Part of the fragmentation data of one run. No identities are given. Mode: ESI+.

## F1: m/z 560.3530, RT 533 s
strong (>30%): 560.3532
medium (5-30%): 109.1035 309.2776

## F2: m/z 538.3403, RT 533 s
strong (>30%): 538.3389
medium (5-30%): 309.2778
weak (<5%): 134.9992 181.0812 184.0695 265.1141 283.2855 310.2796 506.3539 536.6102

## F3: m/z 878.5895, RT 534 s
strong (>30%): 184.0718 810.5974 811.6120
medium (5-30%): 146.9822 185.0773 507.3687 605.5483 627.5375 751.5282 752.5346 753.5294 807.5508 812.6010 875.5860 876.6021
weak (<5%): 478.3348 505.3422 506.3595 597.5201 628.5397 629.5460 813.5844

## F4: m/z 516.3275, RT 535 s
strong (>30%): 516.3232
medium (5-30%): 184.0724
weak (<5%): 135.0018 211.0986 237.1052 309.2749

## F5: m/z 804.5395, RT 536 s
strong (>30%): 184.0718
medium (5-30%): 146.9814 185.0754 605.5466 627.5325 751.5206 802.5358 804.5398
weak (<5%): 164.9928 206.0166 351.2266 619.4650

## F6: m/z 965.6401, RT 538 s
strong (>30%): 965.6378
medium (5-30%): 810.6036 811.6190
weak (<5%): 184.0702

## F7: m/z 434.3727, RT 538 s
strong (>30%): 402.3456 403.3487
medium (5-30%): 182.1270 404.3563 434.3716
weak (<5%): 339.2163 376.3304 377.3326

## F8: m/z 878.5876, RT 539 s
strong (>30%): 810.6007 878.5881
medium (5-30%): 146.9805 184.0722 605.5498 627.5318 628.5362 751.5210 752.5309 811.6054
weak (<5%): 293.9713 337.2692 341.3021 351.2265 462.3363 504.3557 507.3716 542.3110 575.5049 606.5618 753.5314 812.6187 813.5963

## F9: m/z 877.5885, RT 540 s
strong (>30%): 877.5861
medium (5-30%): 184.0715 751.5250 810.5971
weak (<5%): 86.0999 146.9811 185.0770 221.0705 309.2770 310.2763 337.2758 506.3525 542.3083 575.5078 605.5481 627.5317 628.5347 629.5371 752.5237 811.5992 812.6110

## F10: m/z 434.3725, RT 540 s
strong (>30%): 182.1270 402.3473 403.3493
medium (5-30%): 376.3302 434.3724
weak (<5%): 404.3534

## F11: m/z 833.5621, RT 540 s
strong (>30%): 833.5612
medium (5-30%): 184.0717
weak (<5%): 86.1012 185.0742 341.3023 810.5906 830.5562 831.5564

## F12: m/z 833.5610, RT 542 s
strong (>30%): 184.0716 833.5616
weak (<5%): 185.0738 830.5515

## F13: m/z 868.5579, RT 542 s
strong (>30%): 184.0722 605.5513 606.5525 751.5266 810.6010 811.6028
medium (5-30%): 86.0999 146.9813 151.1456 207.9943 267.2667 607.5563 627.5324 628.5380 752.5277 812.6122 868.5506
weak (<5%): 185.0749 237.1061 807.5012 865.5769 866.6027

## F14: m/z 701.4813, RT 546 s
strong (>30%): 701.4830
medium (5-30%): 184.0714
weak (<5%): 281.1340 339.2896 561.5060 578.5170

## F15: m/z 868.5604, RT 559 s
strong (>30%): 146.9831 184.0721 605.5489 606.5532 810.6017 811.6045
medium (5-30%): 185.0751 207.9975 607.5564 627.5300 628.5390 751.5313 752.5264 812.6140 866.5809 868.5586
weak (<5%): 86.1004 95.0878 237.1047 265.2498 689.5295 753.5349 813.6047

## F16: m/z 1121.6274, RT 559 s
strong (>30%): 810.5984 1121.6300
medium (5-30%): 184.0717 627.5325 726.5420 751.5306 784.5974 811.6000 844.4142

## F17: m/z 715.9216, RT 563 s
strong (>30%): 144.0643 184.0706 186.0744 204.0854 264.2665 520.5048 575.5021
medium (5-30%): 95.0879 96.0462 126.0555 127.0388 138.0551 168.0639 187.0797 205.0881 252.2647 265.2668 282.2772 337.2699 407.1739 490.4929 502.4968 521.5084 522.5223 574.4934 576.5057 597.4857 619.4738

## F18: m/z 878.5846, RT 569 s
strong (>30%): 146.9821 184.0717 751.5284 810.5972 811.6082
medium (5-30%): 86.1004 126.0566 262.2502 263.2349 305.9764 339.2910 504.3446 506.3632 516.4769 534.4846 535.4941 542.3274 577.5162 605.5548 627.5382 628.5311 752.5286 812.6036 858.5972 875.4457 876.5891 878.5893
weak (<5%): 604.3796

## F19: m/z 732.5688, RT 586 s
strong (>30%): 184.0719 262.2511 280.2611 339.2870 552.4989 553.4996 570.5050 591.5720
medium (5-30%): 121.1010 263.2452 272.2569 281.2609 298.2726 308.2943 316.2777 340.2910 392.2884 516.4803 534.4886 535.4928 554.5113 571.5146 573.4867 574.4985 575.4974 592.5753 595.4767 596.4775

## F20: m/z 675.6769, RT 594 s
strong (>30%): 184.0716 338.3393
medium (5-30%): 95.0877 97.1036 135.1169 149.1315 303.3016 321.3124 322.3155 339.3425
weak (<5%): 100.0775 109.1021 111.0812 111.1181 114.0912 121.1020 123.1173 128.1061 139.1119 142.1229 163.1465 177.1617 185.0753 254.2452 304.3054 340.3455

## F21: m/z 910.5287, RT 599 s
strong (>30%): 283.0166 305.9778 910.5264
medium (5-30%): 104.1080 188.0904 286.9862 303.9852 306.9799 339.2870 570.3382 908.5335
weak (<5%): 203.0495 284.0197 307.9719 341.3046 585.5200 586.5273 605.4921 605.5327 627.5403 649.5112 907.6293

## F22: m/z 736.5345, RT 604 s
strong (>30%): 736.5349
medium (5-30%): 184.0721
weak (<5%): 120.9676 135.1213 164.0063 211.0912 282.2797 295.1463 306.2737 311.2599 314.2754 359.2555 482.3137 554.5099 575.5091 591.5610 592.5074 592.5674 593.5090 597.4844 599.5132 601.5251 695.4690 733.4786 733.5426 734.4703 734.5607 734.6088

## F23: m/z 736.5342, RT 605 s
strong (>30%): 736.5344
medium (5-30%): 184.0710
weak (<5%): 185.0751 320.2496 334.1386 337.2738 482.3020 556.4697 574.4821 575.5011 592.5779 601.5073

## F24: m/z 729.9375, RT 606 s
strong (>30%): 184.0720 186.0749 204.0849 264.2666 339.2878
medium (5-30%): 95.0884 126.0554 138.0554 144.0646 145.0692 168.0641 205.0893 252.2676 265.2697 282.2782 337.2728 340.2936 530.5259 548.5401 549.5433 591.5710 592.5768
weak (<5%): 127.0578 187.0784 284.2907 392.2888 531.5333 591.4986

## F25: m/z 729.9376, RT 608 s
strong (>30%): 126.0557 144.0652 184.0711 186.0749 204.0848 264.2660
medium (5-30%): 138.0539 168.0646 187.0778 205.0871 252.2661 265.2697 282.2780 337.2711 339.2887 530.5283 548.5393 549.5412 591.4993 591.5686
weak (<5%): 127.0384 283.2798 340.2946 392.2894 407.1624 531.5376 532.5460 550.5482

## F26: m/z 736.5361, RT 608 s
strong (>30%): 184.0718 337.2725 364.2595 736.5350
medium (5-30%): 135.1153 164.0071 168.1747 180.1407 185.0765 261.2520 279.2653 334.1400 338.2760 353.2679 359.2583 365.2590 371.2727 438.2874 559.5081 560.4959 591.5663 592.5016 592.5786 593.4973 595.4678 733.5453 733.5893 734.5693

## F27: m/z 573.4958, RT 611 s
strong (>30%): 573.4955
medium (5-30%): 184.0714 571.4334
weak (<5%): 121.1016 137.0602 163.0748 267.1157 325.1530 515.4441 570.3206 571.2713

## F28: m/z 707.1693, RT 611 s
strong (>30%): 707.1702
medium (5-30%): 184.0709 357.0645
weak (<5%): 185.0741 195.1005 223.0601 225.0598 227.0393 281.0473 283.0494 285.0037 299.0609 301.0519 339.2892 343.0122 355.0712 356.0651 358.0616 359.0239 361.0220 362.0320 372.0946 373.0917 429.0859 431.0827 565.5522 613.4880 705.5178

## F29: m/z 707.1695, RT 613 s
strong (>30%): 184.0706 707.1681
medium (5-30%): 185.0779 225.0654 255.1179 299.0592 313.2646 339.2835 340.2917 355.0597 357.0638 705.5173

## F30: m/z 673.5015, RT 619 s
strong (>30%): 184.0711 673.5006
medium (5-30%): 335.2162 391.2407 573.4875 671.4885
weak (<5%): 121.1023 123.0416 155.0121 155.1057 197.0776 223.0923 313.2672 333.2021 574.4817 575.5040 577.5256 586.5458 587.5444 613.4605 670.4174 670.5219 671.3254

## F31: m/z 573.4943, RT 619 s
strong (>30%): 573.4936
medium (5-30%): 109.1006 123.0424 137.0560 181.0789 184.0722 185.0814 193.0882 209.0764 223.0899 237.1070 293.1398 339.1283 556.5121 571.4321 571.4705

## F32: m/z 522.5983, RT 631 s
strong (>30%): 522.5966
medium (5-30%): 175.1078 184.0713 217.1200
weak (<5%): 95.0520 119.0861 123.0417 133.0985 135.0802 157.1000 181.0971 193.0789 197.0780 223.0889 235.1267 237.1073 265.1416 270.3203 273.1840 298.3454 303.1518 490.3819 519.3956 520.3496

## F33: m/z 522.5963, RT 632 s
strong (>30%): 522.5977
medium (5-30%): 184.0719
weak (<5%): 123.0441 135.0828 137.0584 163.0722 185.0757 197.0838 217.1190 235.1293 237.1089 251.1266 253.1072 270.3107 273.1797 277.1373 295.1592 298.3468 307.1519 481.2513 490.3781 519.3823

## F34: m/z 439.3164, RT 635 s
strong (>30%): 173.0195
medium (5-30%): 174.0213 181.0830 191.0297 251.1209 437.2260 439.3170
weak (<5%): 123.0435 137.0586 167.0717 193.0829 221.1120 237.0993 255.1188 337.1624

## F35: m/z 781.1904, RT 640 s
strong (>30%): 184.0721 781.1873
medium (5-30%): 185.0748 299.0575 355.0660 356.0706 357.0668 358.0678 391.3174 392.2898 392.3197
weak (<5%): 281.0502 282.0485 301.0559 342.0170 361.0299 371.0992 372.1071 373.0980 431.0818 625.5138 645.4841

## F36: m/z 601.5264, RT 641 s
strong (>30%): 601.5260
medium (5-30%): 123.0408 557.5021 599.5038
weak (<5%): 181.0800 193.0777 255.1151 295.1573 311.1508 543.3601 543.4760 598.5472 599.3251 599.4695

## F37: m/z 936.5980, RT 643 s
strong (>30%): 188.0913 305.2832 633.5233 634.5302
medium (5-30%): 93.0732 95.0886 121.0999 133.1019 161.1310 206.1008 220.0324 268.0565 290.0345 306.2885 326.0601 327.0549 385.2708 586.2943 587.3035 635.5281 852.5471 853.5655 883.5624 900.5854 933.5754 934.2086 934.5754 936.5865

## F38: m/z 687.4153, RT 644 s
strong (>30%): 685.4398 687.4144
medium (5-30%): 181.0821 547.4696 685.5759
weak (<5%): 123.0409 177.0896 180.0717 195.0958 197.0784 209.0797 239.1208 253.1391 267.1186 313.1689 319.1889 385.2707 389.3001 587.5060 684.4382 685.3098 685.3665

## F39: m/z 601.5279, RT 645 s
strong (>30%): 601.5261
medium (5-30%): 557.5016
weak (<5%): 123.0429 137.0562 153.0497 164.0816 181.0823 221.1104 223.0988 255.1141 295.1136 295.1499 411.1992 543.4353 598.5499 599.3455 599.4089 599.4861

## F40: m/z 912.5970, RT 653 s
strong (>30%): 188.0902 279.2654 326.0581 609.5229 610.5258
medium (5-30%): 121.1030 131.0850 152.0679 206.0184 206.0988 220.0347 286.0673 290.0390 305.2828 308.0469 327.0615 361.2726 387.2864 562.2939 607.5037 611.5287 704.4682 828.5453 829.5621 908.5646 909.5725 910.5738 912.5949

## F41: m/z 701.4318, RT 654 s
strong (>30%): 701.4301
medium (5-30%): 184.0713 339.2895 600.5114 643.5457 699.5045 699.5640
weak (<5%): 123.0410 135.1192 197.0777 299.0599 323.1385 369.1776 603.5118 699.3172 699.6274

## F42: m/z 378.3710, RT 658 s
strong (>30%): 378.3719
medium (5-30%): 86.0995 209.0756 319.1446
weak (<5%): 121.0995 177.0885 319.1854 376.2507

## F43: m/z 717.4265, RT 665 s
strong (>30%): 497.2784 498.2840
medium (5-30%): 123.0434 183.0594 193.1599 441.2082 573.4846 599.4970 617.4482 621.4741 714.4515 715.4267 715.5604 715.6205 717.4282
weak (<5%): 95.0867 151.1126 347.1470 442.2307 499.2778 714.5399

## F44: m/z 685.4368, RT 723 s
strong (>30%): 685.4367

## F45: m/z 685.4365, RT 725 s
strong (>30%): 685.4364

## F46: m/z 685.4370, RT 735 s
strong (>30%): 615.4944 616.4998 685.4344
medium (5-30%): 617.4961
weak (<5%): 90.9788 123.0423 295.1080 683.3636 683.4288

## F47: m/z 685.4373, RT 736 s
strong (>30%): 615.4949 685.4359
medium (5-30%): 90.9789 123.0421 616.4981 617.5067 683.4373
weak (<5%): 137.0563 181.0800 195.0968 223.0962 237.1069 323.1444 381.1877 618.5183

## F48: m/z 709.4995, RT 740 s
strong (>30%): 641.5125 642.5142
medium (5-30%): 643.5171
weak (<5%): 90.9789

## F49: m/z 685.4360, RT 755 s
strong (>30%): 685.4365
medium (5-30%): 137.0580 179.1017 223.0949 237.1109 683.3879 683.4404 683.6317
weak (<5%): 123.0434 179.0639 181.0885 197.0739 210.0817 235.0903 269.1281 323.1424 359.0339 383.1861 425.2031

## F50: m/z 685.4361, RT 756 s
strong (>30%): 685.4347
medium (5-30%): 123.0420 237.1088 683.4551
weak (<5%): 137.0575 181.0817 193.0800 209.0750 239.0871 252.1250 263.1214 295.1487 313.1268 341.0111 383.2067 421.2397 429.0838 683.3536 683.6382

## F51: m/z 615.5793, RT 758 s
strong (>30%): 615.5786
weak (<5%): 123.0436 132.9888 181.0824 193.0821 194.0888 209.0788 217.1003 237.1142 251.1248 283.1089 295.1504 311.1422 325.1646 329.1526 337.1572 342.1457 613.3143 613.4833 613.5640

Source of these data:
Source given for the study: food metagenome
Mass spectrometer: maXis
Preparation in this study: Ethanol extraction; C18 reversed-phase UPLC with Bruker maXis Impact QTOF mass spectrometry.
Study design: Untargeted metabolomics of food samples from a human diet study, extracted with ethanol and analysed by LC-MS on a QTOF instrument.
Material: food
Extract: ethanol
Method: C18 RP-UPLC, Bruker maXis Impact QTOF
Data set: ONR - Human Diet - QTOF
MassIVE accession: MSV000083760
